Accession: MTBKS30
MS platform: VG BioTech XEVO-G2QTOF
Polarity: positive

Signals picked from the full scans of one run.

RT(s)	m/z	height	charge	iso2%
90	329.970	3.8e1	-	-
160	323.053	9.4e1	-	-
317	493.184	1.9e2	-	-
333	509.187	1.5e2	-	-
351	484.200	2.2e2	-	-
713	102.128	1.2e2	-	-
784	141.961	1.5e2	-	-
800	141.957	1.3e2	-	-
804	97.969	1.5e2	-	-
